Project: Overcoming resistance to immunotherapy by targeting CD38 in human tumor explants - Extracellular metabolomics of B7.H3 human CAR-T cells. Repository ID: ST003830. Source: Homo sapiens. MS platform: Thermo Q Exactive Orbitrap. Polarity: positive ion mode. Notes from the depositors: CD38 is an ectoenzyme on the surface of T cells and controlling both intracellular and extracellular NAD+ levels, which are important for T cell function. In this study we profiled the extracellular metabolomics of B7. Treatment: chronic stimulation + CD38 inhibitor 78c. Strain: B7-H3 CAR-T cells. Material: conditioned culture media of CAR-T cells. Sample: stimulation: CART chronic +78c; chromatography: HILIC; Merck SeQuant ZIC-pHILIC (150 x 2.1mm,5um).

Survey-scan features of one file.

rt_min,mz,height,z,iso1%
8.69,556.054,3.3e5,-,-
8.69,79.450,3.1e5,-,-
8.69,236.077,2.7e5,-,-
8.69,79.673,2.4e5,-,-
8.69,339.048,2.1e5,-,-
8.71,707.076,1.8e6,-,-
8.71,144.102,1.6e6,-,-
8.71,391.053,1.5e6,-,-
8.71,393.051,1.4e6,-,-
8.71,442.060,1.4e6,-,-
8.71,287.044,1.2e6,-,-
8.71,450.048,1.1e6,-,-
8.71,721.055,1.0e6,-,-
8.71,552.061,9.6e5,1,44
8.71,605.064,9.2e5,1,22
8.71,395.047,8.6e5,-,-
8.71,658.067,6.7e5,-,-
8.71,389.056,6.7e5,-,-
8.71,660.064,6.5e5,-,-
8.71,242.284,5.8e5,-,-
8.71,79.229,5.4e5,-,-
8.71,662.061,5.4e5,-,-
8.71,163.060,4.8e5,-,-
8.71,200.165,4.3e5,-,-
8.71,344.041,4.0e5,-,-
8.71,656.070,3.6e5,-,-
8.71,79.006,3.2e5,-,-
8.71,109.029,2.8e5,-,-
8.71,664.058,2.8e5,-,-
8.71,218.066,2.7e5,-,-
8.71,720.019,2.7e5,-,-
8.71,452.045,2.7e5,-,-
8.71,78.785,2.3e5,-,-
8.71,445.054,2.2e5,-,-
8.71,189.985,2.1e5,-,-
8.71,230.047,2.0e5,-,-
8.73,274.092,2.2e6,1,12
8.73,85.028,1.1e6,-,-
8.73,145.050,1.0e6,-,-
8.73,127.039,8.7e5,-,-
8.73,489.124,8.2e5,-,-
8.73,178.086,7.1e5,-,-
8.73,237.108,4.7e5,-,-
8.73,97.029,4.7e5,-,-
8.73,202.069,4.6e5,-,-
8.73,186.076,3.9e5,-,-
8.73,299.135,3.5e5,-,-
8.73,232.043,3.2e5,-,-
8.73,224.094,2.6e5,-,-
8.75,282.064,2.0e6,-,-
8.75,318.129,1.6e6,1,20
8.75,164.030,1.2e6,-,-
8.75,166.090,5.8e5,-,-
8.75,315.088,4.6e5,-,-
8.75,172.072,4.5e5,-,-
8.75,247.973,3.8e5,-,-
8.75,308.028,3.0e5,-,-
8.75,385.136,2.9e5,-,-
8.75,322.004,2.1e5,-,-
8.75,184.133,2.1e5,-,-
8.75,293.098,2.0e5,-,-
8.77,310.113,2.1e6,1,19
8.77,219.134,2.1e6,-,-
8.77,187.069,1.1e6,-,-
8.77,84.044,8.7e5,-,-
8.77,304.046,7.0e5,-,-
8.77,368.136,6.6e5,-,-
8.77,234.097,5.7e5,-,-
8.77,383.116,5.5e5,-,-
8.77,137.046,5.3e5,-,-
8.77,388.151,4.8e5,-,-
8.77,161.092,4.3e5,-,-
8.77,346.124,3.8e5,-,-
8.77,216.087,3.8e5,-,-
8.77,140.071,3.5e5,-,-
8.77,252.108,3.3e5,-,-
8.77,211.108,3.1e5,-,-
8.77,276.119,2.6e5,-,-
8.79,445.163,1.9e6,-,-
8.79,112.087,1.8e6,-,-
8.79,332.095,1.3e6,-,-
8.79,125.071,1.0e6,-,-
8.79,292.103,1.0e6,-,-
8.79,256.093,9.8e5,-,-
8.79,107.066,9.4e5,-,-
8.79,138.066,8.7e5,-,-
8.79,487.182,7.5e5,-,-
8.79,333.099,6.9e5,-,-
8.79,216.098,6.9e5,-,-
8.79,78.067,6.0e5,-,-
8.79,550.133,5.7e5,-,-
8.79,139.050,5.6e5,-,-
8.79,574.195,5.0e5,-,-
8.79,121.063,4.7e5,-,-
8.79,143.082,3.9e5,-,-
8.79,98.060,3.1e5,-,-
8.79,350.125,3.0e5,-,-
8.79,573.199,2.9e5,-,-
8.79,192.102,2.7e5,-,-
8.81,308.115,1.6e6,-,-
8.81,93.045,1.2e6,-,-
8.81,166.086,1.1e6,-,-
8.81,259.140,6.5e5,-,-
8.81,204.098,5.9e5,-,-
8.81,194.033,5.4e5,-,-
8.81,261.119,4.4e5,-,-
8.81,117.082,3.7e5,-,-
8.81,172.097,3.4e5,-,-
8.81,170.081,3.4e5,-,-
8.83,74.097,1.9e6,-,-
8.83,132.070,1.7e6,-,-
8.83,95.060,9.4e5,-,-
8.83,125.000,7.9e5,-,-
8.83,258.000,4.5e5,-,-
8.83,198.088,3.2e5,-,-
8.83,152.071,2.7e5,-,-
8.85,111.068,1.4e6,-,-
8.85,132.036,1.3e6,-,-
8.85,156.066,1.1e6,-,-
8.85,361.087,9.0e5,-,-
8.85,82.052,8.9e5,-,-
8.85,156.089,8.8e5,-,-
8.85,202.108,7.6e5,-,-
8.85,367.066,7.5e5,-,-
8.85,179.037,6.3e5,-,-
8.85,524.189,4.2e5,-,-
8.85,87.055,3.9e5,-,-
8.85,369.062,3.8e5,-,-
8.85,200.041,3.3e5,-,-
8.85,84.064,3.2e5,-,-
8.85,215.103,2.6e5,-,-
8.87,184.074,1.5e6,-,-
8.87,156.026,1.2e6,-,-
8.87,81.045,9.0e5,-,-
8.87,156.063,6.1e5,-,-
8.87,156.064,5.9e5,-,-
8.87,184.097,3.5e5,-,-
8.87,91.736,2.1e5,-,-
8.88,284.106,1.1e6,-,-
8.88,259.107,7.2e5,-,-
8.88,115.050,6.8e5,-,-
8.88,156.098,5.7e5,-,-
8.88,296.066,5.0e5,-,-
8.88,156.054,4.6e5,-,-
8.88,117.076,4.6e5,-,-
8.88,468.141,3.8e5,-,-
8.88,80.948,3.6e5,-,-
8.88,110.076,3.2e5,-,-
8.88,227.066,2.9e5,-,-
8.88,496.079,2.6e5,-,-
8.90,258.124,1.7e6,-,-
8.90,156.130,1.3e6,-,-
8.90,263.146,1.1e6,-,-
8.90,233.077,9.5e5,-,-
8.90,135.096,8.6e5,-,-
8.90,179.062,8.2e5,-,-
8.90,389.180,6.1e5,-,-
8.90,154.060,6.0e5,-,-
8.90,343.164,4.7e5,-,-
8.90,413.084,4.5e5,-,-
8.90,258.222,4.2e5,-,-
8.90,72.056,4.2e5,-,-
8.90,136.048,4.2e5,-,-
8.90,321.118,3.7e5,-,-
8.90,142.123,2.8e5,-,-
8.90,279.159,2.8e5,-,-
8.90,98.984,2.1e5,-,-
8.92,258.121,1.4e6,-,-
8.92,196.064,1.3e6,-,-
8.92,950.931,5.2e5,-,-
8.94,132.106,9.4e5,-,-
8.94,132.097,7.8e5,-,-
8.94,296.098,6.2e5,-,-
8.94,238.119,5.4e5,-,-
8.94,211.019,4.1e5,-,-
8.94,87.079,3.1e5,-,-
8.96,133.063,1.6e6,-,-
8.96,343.153,3.9e5,-,-
8.96,105.110,3.3e5,-,-
8.96,337.172,2.8e5,-,-
8.98,319.118,5.7e5,-,-
8.98,131.082,4.5e5,-,-
8.98,288.055,3.6e5,-,-
8.98,259.091,2.4e5,-,-
9.00,499.182,6.9e5,-,-
9.00,212.103,5.2e5,-,-
9.00,174.076,4.7e5,-,-
9.00,173.092,3.7e5,-,-
9.00,318.079,3.0e5,-,-
9.00,97.028,2.3e5,-,-
9.02,320.115,1.8e6,-,-
9.02,273.108,1.2e6,-,-
9.02,376.090,3.5e5,-,-
9.02,100.076,3.3e5,-,-
9.02,457.171,3.2e5,-,-
9.02,393.060,3.0e5,-,-
9.02,172.108,2.9e5,-,-
9.02,202.098,2.8e5,-,-
9.02,70.065,2.4e5,-,-
9.04,377.086,1.5e6,1,14
